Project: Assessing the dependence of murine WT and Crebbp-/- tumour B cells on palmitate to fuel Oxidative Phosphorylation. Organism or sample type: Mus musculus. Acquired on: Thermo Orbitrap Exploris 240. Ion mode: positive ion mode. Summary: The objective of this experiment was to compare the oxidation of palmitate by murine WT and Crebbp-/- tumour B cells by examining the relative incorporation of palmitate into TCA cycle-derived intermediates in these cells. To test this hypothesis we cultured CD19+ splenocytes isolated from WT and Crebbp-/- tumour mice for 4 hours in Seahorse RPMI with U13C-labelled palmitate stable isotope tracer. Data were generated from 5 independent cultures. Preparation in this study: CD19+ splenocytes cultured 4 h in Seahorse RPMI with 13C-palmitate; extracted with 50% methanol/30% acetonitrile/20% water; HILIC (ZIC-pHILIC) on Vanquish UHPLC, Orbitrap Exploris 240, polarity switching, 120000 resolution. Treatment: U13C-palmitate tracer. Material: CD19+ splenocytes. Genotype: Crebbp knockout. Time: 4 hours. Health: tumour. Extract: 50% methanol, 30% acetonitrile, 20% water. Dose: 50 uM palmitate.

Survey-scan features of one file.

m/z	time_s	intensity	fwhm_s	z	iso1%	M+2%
186.124	741	6.0e5	10	-	-	-
316.285	741	6.3e4	102	-	-	-
202.078	742	1.3e6	27	-	-	-
118.086	742	9.5e5	22	-	-	-
617.949	744	1.1e5	5	-	-	-
194.118	746	1.3e6	9	-	-	-
186.124	746	5.3e5	8	-	-	-
238.643	749	1.2e5	19	-	-	-
175.086	751	7.2e4	12	-	-	-
175.113	752	2.0e5	14	-	-	-
175.128	752	7.9e4	12	-	-	-
618.074	752	7.4e4	41	-	-	-
101.079	753	4.0e5	454	-	-	-
175.115	753	3.6e5	11	-	-	-
368.196	753	1.2e5	12	-	-	-
408.189	753	7.1e4	10	-	-	-
170.096	753	7.1e4	129	-	-	-
194.085	754	1.0e6	17	-	-	-
219.083	754	1.5e5	11	-	-	-
238.115	754	9.6e4	12	-	-	-
157.108	754	7.6e4	11	-	-	-
176.116	755	7.5e5	9	1	8	-
197.101	755	5.2e5	11	1	8	-
130.098	755	4.7e5	12	1	8	-
127.098	755	2.2e5	12	-	-	-
295.078	755	1.2e5	11	-	-	-
317.060	755	8.1e4	11	-	-	-
349.231	755	6.9e4	7	-	-	-
597.295	755	3.8e5	12	1	29	-
116.071	755	2.1e5	18	-	-	-
158.092	755	2.0e5	14	-	-	-
254.092	755	1.1e5	13	-	-	-
175.124	756	4.4e5	12	-	-	-
175.127	756	9.9e4	11	-	-	-
176.116	757	7.5e5	8	1	8	-
186.124	757	4.8e5	7	-	-	-
252.163	757	8.5e4	11	-	-	-
425.179	757	8.1e4	64	-	-	-
175.109	757	6.5e4	13	-	-	-
423.183	758	7.2e5	286	-	-	-
